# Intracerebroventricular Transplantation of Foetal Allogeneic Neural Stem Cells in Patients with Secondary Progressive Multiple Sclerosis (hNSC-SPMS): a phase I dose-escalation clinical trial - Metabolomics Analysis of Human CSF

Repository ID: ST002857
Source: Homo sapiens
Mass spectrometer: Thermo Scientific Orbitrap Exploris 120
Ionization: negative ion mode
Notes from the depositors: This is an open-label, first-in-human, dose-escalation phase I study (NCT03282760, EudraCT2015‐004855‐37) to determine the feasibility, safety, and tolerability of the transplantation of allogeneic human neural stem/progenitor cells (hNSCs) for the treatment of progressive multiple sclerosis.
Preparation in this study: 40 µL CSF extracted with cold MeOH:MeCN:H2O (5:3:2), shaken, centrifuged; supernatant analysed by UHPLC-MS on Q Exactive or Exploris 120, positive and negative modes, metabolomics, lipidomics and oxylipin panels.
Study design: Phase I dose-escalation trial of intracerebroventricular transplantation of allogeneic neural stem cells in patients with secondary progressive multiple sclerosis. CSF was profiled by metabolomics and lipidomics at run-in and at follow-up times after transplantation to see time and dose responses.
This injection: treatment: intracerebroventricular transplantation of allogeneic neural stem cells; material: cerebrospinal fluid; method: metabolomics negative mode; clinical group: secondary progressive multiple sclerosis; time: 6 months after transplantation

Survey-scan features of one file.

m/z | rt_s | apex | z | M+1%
670.1209 | 215 | 2.2e5 | 1 | 65
822.1169 | 215 | 2.0e5 | 1 | 64
759.1704 | 215 | 1.3e5 | 1 | 59
485.2711 | 215 | 6.9e4 | - | -
840.0830 | 215 | 6.4e4 | - | -
795.1470 | 215 | 5.0e5 | 1 | 66
821.1163 | 215 | 2.2e5 | - | -
92.0216 | 215 | 9.5e4 | - | -
509.3619 | 216 | 1.1e6 | 1 | 30
735.1442 | 216 | 5.1e5 | 1 | 67
371.0658 | 216 | 2.9e5 | 1 | 36
161.9136 | 216 | 1.2e5 | - | -
342.1777 | 216 | 9.0e4 | - | -
137.8919 | 216 | 8.2e4 | - | -
121.0296 | 216 | 7.6e4 | - | -
80.9749 | 216 | 6.9e4 | - | -
123.9021 | 216 | 1.0e6 | - | -
72.9931 | 216 | 7.5e4 | - | -
99.9257 | 216 | 4.4e5 | - | -
341.1740 | 216 | 7.3e5 | - | -
214.8593 | 216 | 2.1e5 | - | -
368.2655 | 216 | 2.0e5 | - | -
158.8709 | 216 | 1.4e5 | - | -
421.1485 | 216 | 8.3e4 | - | -
71.0139 | 216 | 6.8e4 | - | -
768.5308 | 216 | 6.7e4 | - | -
84.9512 | 216 | 6.4e4 | - | -
132.8679 | 217 | 1.0e6 | - | -
134.8648 | 217 | 6.6e5 | - | -
160.9375 | 217 | 2.7e5 | - | -
218.8522 | 217 | 1.5e5 | - | -
871.1087 | 217 | 1.1e5 | - | -
136.8632 | 217 | 3.1e5 | - | -
449.3403 | 217 | 1.4e5 | 1 | 34
134.8661 | 217 | 4.1e5 | - | -
803.0869 | 218 | 7.0e5 | 1 | 69
123.9021 | 218 | 1.4e6 | - | -
685.1517 | 218 | 9.4e5 | 1 | 58
748.1486 | 218 | 7.9e5 | 1 | 65
126.9050 | 218 | 4.6e5 | - | -
127.8973 | 218 | 2.6e5 | - | -
160.8680 | 218 | 8.1e4 | - | -
115.0401 | 218 | 8.0e4 | - | -
116.9724 | 218 | 7.4e4 | - | -
125.9003 | 218 | 5.5e5 | - | -
505.0514 | 218 | 4.3e5 | 1 | 41
667.1413 | 218 | 4.2e5 | 1 | 56
295.2642 | 218 | 1.9e5 | - | -
523.0622 | 218 | 1.1e5 | - | -
459.3692 | 218 | 9.4e4 | - | -
594.3758 | 218 | 7.7e4 | - | -
784.1112 | 218 | 6.5e5 | 1 | 37
156.9447 | 218 | 6.3e5 | - | -
806.1349 | 218 | 5.2e5 | - | -
807.1356 | 218 | 4.9e5 | 1 | 63
473.3849 | 218 | 4.0e5 | 1 | 23
306.1968 | 218 | 9.8e4 | - | -
237.0985 | 218 | 9.6e4 | - | -
535.4124 | 218 | 9.6e4 | - | -
227.2017 | 218 | 9.4e4 | - | -
349.0552 | 218 | 6.9e4 | - | -
367.2694 | 218 | 6.5e4 | - | -
217.8539 | 219 | 5.2e5 | - | -
861.0742 | 219 | 3.2e5 | 1 | 73
804.5750 | 219 | 1.6e5 | - | -
367.2434 | 219 | 1.4e5 | - | -
423.0740 | 219 | 1.4e5 | - | -
876.5061 | 219 | 1.3e5 | - | -
837.1297 | 219 | 1.1e5 | - | -
269.2122 | 219 | 9.6e4 | - | -
128.0354 | 219 | 6.4e4 | - | -
534.3546 | 219 | 6.4e4 | - | -
123.9021 | 219 | 1.1e6 | - | -
391.3059 | 219 | 5.6e5 | 1 | 28
125.8991 | 219 | 3.6e5 | - | -
417.3406 | 219 | 2.6e5 | - | -
256.2364 | 219 | 2.5e5 | - | -
841.5798 | 219 | 1.3e5 | - | -
222.1248 | 219 | 1.2e5 | - | -
207.1058 | 219 | 1.1e5 | - | -
864.5761 | 219 | 8.5e4 | - | -
955.1208 | 219 | 8.0e4 | - | -
112.9856 | 219 | 9.5e5 | - | -
391.3150 | 219 | 3.4e5 | - | -
166.9937 | 219 | 2.3e5 | - | -
119.9329 | 219 | 2.1e5 | - | -
729.1785 | 219 | 8.8e4 | - | -
582.1415 | 219 | 8.7e4 | - | -
874.1065 | 219 | 7.0e4 | - | -
136.8931 | 219 | 6.7e4 | - | -
159.9423 | 219 | 2.4e5 | - | -
868.6075 | 219 | 2.0e5 | 1 | 66
835.1327 | 219 | 1.7e5 | 1 | 56
366.2220 | 219 | 1.5e5 | - | -
377.2903 | 219 | 1.3e5 | - | -
443.2422 | 219 | 1.2e5 | - | -
839.0822 | 219 | 1.0e5 | - | -
377.2997 | 219 | 1.0e5 | - | -
376.2787 | 219 | 9.5e4 | - | -
239.0773 | 220 | 1.0e6 | - | -
803.1053 | 220 | 3.4e5 | 1 | 80
151.0063 | 220 | 2.5e5 | - | -
74.9907 | 220 | 1.9e5 | - | -
875.4932 | 220 | 1.6e5 | - | -
166.0467 | 220 | 1.2e5 | - | -
731.0662 | 220 | 3.4e5 | 1 | 65
733.1177 | 220 | 3.4e5 | - | -
860.0907 | 220 | 3.0e5 | - | -
107.9233 | 220 | 1.5e5 | - | -
879.0854 | 220 | 1.5e6 | 1 | 69
824.1455 | 220 | 8.6e5 | 1 | 66
761.1495 | 220 | 6.0e5 | 1 | 71
731.1208 | 220 | 3.8e5 | - | -
732.1187 | 220 | 3.2e5 | - | -
581.0497 | 220 | 2.8e5 | - | -
581.1036 | 220 | 2.7e5 | - | -
845.6106 | 220 | 2.0e5 | - | -
753.1026 | 220 | 1.7e5 | - | -
201.9575 | 220 | 1.7e5 | - | -
803.5636 | 220 | 1.1e5 | - | -
821.1162 | 221 | 4.5e5 | 1 | 58
717.1048 | 221 | 2.7e5 | - | -
236.0963 | 221 | 1.2e5 | - | -
857.0925 | 221 | 5.8e5 | 1 | 49
521.0827 | 221 | 4.0e5 | - | -
425.1853 | 221 | 2.3e5 | - | -
371.0656 | 221 | 2.2e5 | - | -
93.0014 | 221 | 1.9e5 | - | -
93.0207 | 221 | 1.6e5 | - | -
743.5428 | 221 | 1.5e5 | - | -
100.9259 | 221 | 1.3e5 | - | -
221.0667 | 221 | 1.3e5 | - | -
136.8917 | 221 | 9.6e5 | - | -
299.0441 | 221 | 9.4e5 | - | -
464.1130 | 221 | 7.1e5 | - | -
315.0578 | 221 | 5.6e5 | - | -
150.0129 | 221 | 4.2e5 | - | -
298.0509 | 221 | 3.6e5 | - | -
802.1960 | 221 | 3.1e5 | - | -
576.1616 | 221 | 2.8e5 | - | -
173.0251 | 221 | 1.5e5 | - | -
389.0763 | 221 | 1.1e5 | - | -
159.9393 | 221 | 1.5e6 | 1 | 17
151.0064 | 221 | 1.1e6 | - | -
243.0532 | 221 | 8.0e5 | - | -
99.9257 | 221 | 6.9e5 | - | -
800.1968 | 221 | 6.4e5 | - | -
511.3589 | 221 | 4.3e5 | 1 | 43
467.2866 | 221 | 3.9e5 | - | -
211.0464 | 221 | 3.6e5 | - | -
285.0653 | 221 | 3.2e5 | - | -
783.0920 | 221 | 3.1e5 | - | -
135.8948 | 221 | 3.0e5 | - | -
846.2052 | 221 | 2.6e5 | - | -
132.9002 | 221 | 2.1e5 | - | -
819.5953 | 221 | 1.4e5 | - | -
298.0464 | 222 | 1.2e6 | - | -
241.0392 | 222 | 5.9e5 | - | -
275.0543 | 222 | 5.8e5 | - | -
226.0616 | 222 | 4.0e5 | - | -
227.0219 | 222 | 3.9e5 | - | -
74.9899 | 222 | 3.7e5 | - | -
194.9058 | 222 | 3.3e5 | - | -
277.0513 | 222 | 2.6e5 | - | -
683.1723 | 222 | 2.1e5 | - | -
500.0902 | 222 | 1.9e5 | - | -
419.1514 | 222 | 1.8e5 | - | -
150.0092 | 222 | 1.3e6 | - | -
74.9908 | 222 | 5.3e5 | - | -
92.0216 | 222 | 5.1e5 | - | -
299.0265 | 222 | 4.4e5 | - | -
317.0722 | 222 | 3.1e5 | - | -
782.0943 | 222 | 2.7e5 | - | -
169.0345 | 222 | 2.4e5 | - | -
845.2065 | 222 | 2.0e5 | - | -
823.1850 | 222 | 8.8e5 | 1 | 44
299.0988 | 222 | 6.7e5 | - | -
745.1178 | 222 | 3.8e5 | - | -
465.1105 | 222 | 2.9e5 | - | -
68.9958 | 222 | 1.5e5 | - | -
746.1182 | 222 | 3.2e5 | 1 | 58
801.1978 | 222 | 2.9e5 | - | -
953.1224 | 222 | 1.9e5 | - | -
374.0447 | 222 | 1.7e5 | - | -
160.9375 | 223 | 3.5e5 | - | -
299.0808 | 223 | 2.4e5 | - | -
281.2485 | 223 | 1.9e5 | - | -
375.0423 | 223 | 1.3e5 | - | -
80.9169 | 223 | 5.0e5 | - | -
523.0621 | 223 | 4.4e5 | - | -
882.0837 | 223 | 3.2e5 | - | -
748.1480 | 224 | 1.3e6 | 1 | 61
655.1229 | 224 | 5.1e5 | 1 | 66
641.1072 | 224 | 4.1e5 | - | -
929.1326 | 224 | 2.9e5 | - | -
655.0687 | 224 | 2.8e5 | - | -
524.0621 | 224 | 2.7e5 | - | -
82.9542 | 224 | 2.4e5 | - | -
763.1474 | 224 | 2.1e5 | - | -
599.0607 | 224 | 1.6e5 | - | -
509.0645 | 224 | 1.5e5 | - | -
371.1383 | 224 | 1.3e5 | - | -
879.0857 | 224 | 7.0e5 | 1 | 66
117.9327 | 224 | 2.4e5 | - | -
594.3759 | 224 | 1.3e5 | - | -
449.0434 | 224 | 1.0e5 | - | -
761.1496 | 224 | 4.2e5 | - | -
825.1460 | 224 | 2.5e5 | - | -
826.1442 | 224 | 2.3e5 | - | -
717.1051 | 224 | 1.3e5 | - | -
423.0740 | 224 | 1.2e5 | - | -
297.1531 | 224 | 1.1e5 | - | -
732.0671 | 224 | 1.0e5 | - | -
93.0205 | 225 | 1.2e5 | - | -
732.1212 | 225 | 1.2e5 | - | -
372.2941 | 225 | 1.0e5 | - | -
265.1480 | 225 | 8.7e4 | - | -
403.3065 | 225 | 7.6e5 | 1 | 29
821.1164 | 225 | 6.9e5 | 1 | 77
447.0641 | 225 | 4.1e5 | - | -
876.5058 | 225 | 2.5e5 | - | -
306.2014 | 225 | 1.8e5 | - | -
117.0557 | 225 | 1.5e5 | - | -
954.1229 | 225 | 1.5e5 | 1 | 72
411.1696 | 225 | 1.4e5 | - | -
179.0560 | 225 | 1.2e5 | - | -
653.0887 | 225 | 1.2e5 | - | -
163.0401 | 225 | 1.0e5 | - | -
965.1963 | 225 | 8.9e4 | - | -
639.1280 | 225 | 8.3e4 | - | -
392.3169 | 225 | 8.2e4 | - | -
507.1216 | 225 | 1.4e6 | 1 | 33
893.1560 | 225 | 8.5e5 | 1 | 88
803.1061 | 225 | 7.5e5 | 1 | 79
373.0452 | 225 | 5.8e5 | - | -
581.1405 | 225 | 3.9e5 | 1 | 57
248.0799 | 225 | 3.0e5 | 2 | 39
207.1058 | 225 | 2.6e5 | - | -
365.1640 | 225 | 2.6e5 | - | -
579.3576 | 225 | 2.2e5 | - | -
857.0927 | 225 | 2.2e5 | 1 | 82
453.2712 | 225 | 2.0e5 | - | -
794.5472 | 225 | 1.6e5 | 1 | 66
818.1581 | 225 | 1.3e5 | 1 | 82
368.2652 | 225 | 1.2e5 | - | -
171.0483 | 225 | 7.8e4 | - | -
160.0377 | 225 | 7.4e4 | - | -
534.3547 | 225 | 6.8e4 | - | -
239.0773 | 225 | 1.3e6 | - | -
88.0040 | 225 | 9.3e5 | - | -
128.0353 | 225 | 8.0e5 | - | -
645.1303 | 225 | 4.9e5 | 1 | 59
87.0088 | 225 | 4.8e5 | - | -
285.0832 | 225 | 4.4e5 | - | -
874.4904 | 225 | 4.2e5 | 1 | 52
593.3733 | 225 | 3.1e5 | - | -
425.1853 | 225 | 2.6e5 | - | -
902.5223 | 225 | 2.5e5 | 1 | 55
850.4908 | 225 | 2.1e5 | 1 | 58
159.0663 | 225 | 1.9e5 | - | -
140.9861 | 225 | 1.8e5 | - | -
225.0077 | 225 | 1.7e5 | - | -
535.0986 | 225 | 1.5e5 | 1 | 47
731.0667 | 225 | 1.4e5 | - | -
932.1318 | 225 | 1.3e5 | - | -
269.2487 | 225 | 1.1e5 | - | -
516.3911 | 225 | 1.0e5 | - | -
161.1003 | 225 | 8.6e4 | - | -
329.2882 | 226 | 3.1e5 | - | -
788.5447 | 226 | 2.4e5 | - | -
253.2173 | 226 | 2.4e5 | - | -
729.1780 | 226 | 2.1e5 | 1 | 70
648.1281 | 226 | 1.8e5 | - | -
131.0350 | 226 | 1.4e5 | - | -
450.2974 | 226 | 1.1e5 | - | -
820.1377 | 226 | 9.9e4 | - | -
277.0513 | 226 | 9.6e4 | - | -
468.2896 | 226 | 8.7e4 | - | -
898.1526 | 226 | 7.1e4 | 3 | 201
443.2422 | 226 | 7.0e4 | - | -
766.5392 | 226 | 1.2e6 | 1 | 58
103.0401 | 226 | 1.1e6 | - | -
221.1214 | 226 | 1.1e6 | 1 | 12
716.5237 | 226 | 9.3e5 | 1 | 44
155.0018 | 226 | 8.8e5 | - | -
742.5392 | 226 | 6.3e5 | 1 | 49
473.3849 | 226 | 4.4e5 | 1 | 33
417.3405 | 226 | 3.6e5 | 1 | 28
117.0193 | 226 | 3.3e5 | - | -
103.0037 | 226 | 2.8e5 | - | -
403.3247 | 226 | 2.3e5 | - | -
724.5289 | 226 | 2.1e5 | 1 | 45
510.3647 | 226 | 1.9e5 | - | -
774.5447 | 226 | 1.5e5 | - | -
701.5945 | 226 | 1.5e5 | 1 | 58
306.1965 | 226 | 1.5e5 | - | -
240.0771 | 226 | 1.5e5 | - | -
179.0350 | 226 | 1.5e5 | - | -
810.5291 | 226 | 1.4e5 | - | -
75.0088 | 226 | 1.4e5 | - | -
847.2231 | 226 | 1.4e5 | - | -
804.1596 | 226 | 1.3e5 | - | -
926.5215 | 226 | 1.3e5 | - | -
136.8632 | 226 | 1.3e5 | - | -
617.4821 | 226 | 1.3e5 | - | -
241.0740 | 226 | 1.2e5 | - | -
700.5283 | 226 | 1.1e5 | - | -
72.9931 | 226 | 9.8e4 | - | -
171.0663 | 226 | 9.5e4 | - | -
133.0507 | 226 | 8.7e4 | - | -
512.3619 | 226 | 8.4e4 | - | -
898.5794 | 226 | 7.6e4 | - | -
305.1974 | 226 | 1.5e6 | - | -
840.5760 | 226 | 1.4e6 | 1 | 45
830.5920 | 226 | 1.4e6 | 1 | 50
804.5767 | 226 | 1.3e6 | 1 | 45
868.6075 | 226 | 1.2e6 | 1 | 50
778.5601 | 226 | 1.2e6 | 1 | 42
826.5602 | 226 | 9.0e5 | 1 | 47
842.5918 | 226 | 8.7e5 | 1 | 57
854.5916 | 226 | 8.5e5 | 1 | 51
593.1225 | 226 | 7.0e5 | 1 | 53
750.5444 | 226 | 6.9e5 | 1 | 36
828.5765 | 226 | 6.0e5 | 1 | 45
761.5815 | 226 | 5.8e5 | - | -
669.1750 | 226 | 5.0e5 | 1 | 52
792.5332 | 226 | 4.7e5 | 1 | 41
866.5920 | 226 | 3.7e5 | 1 | 35
747.5660 | 226 | 3.3e5 | 1 | 41
864.5761 | 226 | 3.2e5 | 1 | 56
852.5756 | 226 | 2.4e5 | 1 | 49
134.0472 | 226 | 2.4e5 | - | -
686.1157 | 226 | 2.4e5 | 1 | 64
850.5599 | 226 | 2.0e5 | 1 | 46
820.5636 | 226 | 1.9e5 | 1 | 64
683.1726 | 226 | 1.7e5 | 1 | 43
371.0658 | 226 | 1.7e5 | - | -
241.2173 | 226 | 1.7e5 | - | -
731.1211 | 226 | 1.7e5 | - | -
519.1035 | 226 | 1.7e5 | - | -
803.1622 | 226 | 1.6e5 | - | -
892.6076 | 226 | 1.4e5 | 1 | 54
147.9465 | 226 | 1.4e5 | - | -
583.1379 | 226 | 1.4e5 | - | -
878.5912 | 226 | 1.3e5 | - | -
776.5438 | 226 | 1.2e5 | - | -
687.5788 | 226 | 1.2e5 | - | -
727.1075 | 226 | 1.1e5 | - | -
789.1451 | 226 | 1.1e5 | - | -
869.6750 | 226 | 1.1e5 | 1 | 63
307.1944 | 226 | 9.9e4 | - | -
890.5922 | 226 | 9.7e4 | - | -
433.1026 | 226 | 9.4e4 | - | -
215.0925 | 226 | 9.1e4 | - | -
237.0985 | 226 | 8.4e4 | - | -
389.0765 | 226 | 7.7e4 | - | -
143.1078 | 226 | 6.7e4 | - | -
351.2028 | 226 | 1.4e6 | 1 | 13
655.1592 | 226 | 1.1e6 | 1 | 46
521.1373 | 226 | 1.0e6 | 1 | 43
445.0847 | 226 | 6.5e5 | 1 | 31
449.2945 | 226 | 3.4e5 | - | -
685.1155 | 226 | 3.1e5 | - | -
617.2313 | 226 | 2.7e5 | 1 | 61
790.5606 | 226 | 2.4e5 | 1 | 49
787.5972 | 226 | 1.5e5 | 1 | 57
671.1183 | 226 | 1.3e5 | - | -
773.5815 | 226 | 1.0e5 | - | -
884.5632 | 226 | 9.2e4 | - | -
448.0637 | 226 | 9.2e4 | - | -
729.1420 | 226 | 9.0e4 | - | -
352.2016 | 226 | 6.8e4 | - | -
225.7959 | 226 | 6.5e4 | - | -
65.0145 | 227 | 6.3e5 | - | -
173.0819 | 227 | 2.5e5 | - | -
799.5606 | 227 | 1.1e5 | - | -
223.7983 | 227 | 1.1e5 | - | -
827.5943 | 227 | 8.5e4 | - | -
311.0993 | 227 | 7.5e4 | - | -
187.0976 | 227 | 2.2e5 | - | -
762.5849 | 227 | 2.1e5 | - | -
595.1199 | 227 | 1.9e5 | - | -
93.0207 | 227 | 1.3e5 | - | -
653.1436 | 227 | 7.8e4 | - | -
524.1346 | 227 | 6.8e4 | - | -
221.8005 | 227 | 1.2e5 | - | -
217.0031 | 228 | 3.3e5 | - | -
234.9758 | 228 | 3.0e5 | - | -
202.9874 | 228 | 1.4e5 | - | -
236.9712 | 228 | 1.4e5 | - | -
201.0255 | 228 | 1.1e6 | 1 | 12
187.0099 | 228 | 3.7e5 | - | -
145.0507 | 228 | 2.8e5 | - | -
156.9909 | 228 | 2.7e5 | - | -
129.0557 | 228 | 2.4e5 | - | -
144.9235 | 228 | 1.3e5 | - | -
235.9736 | 228 | 1.1e5 | - | -
361.2595 | 228 | 6.4e4 | - | -
171.1027 | 228 | 3.9e5 | - | -
100.9336 | 228 | 3.4e5 | - | -
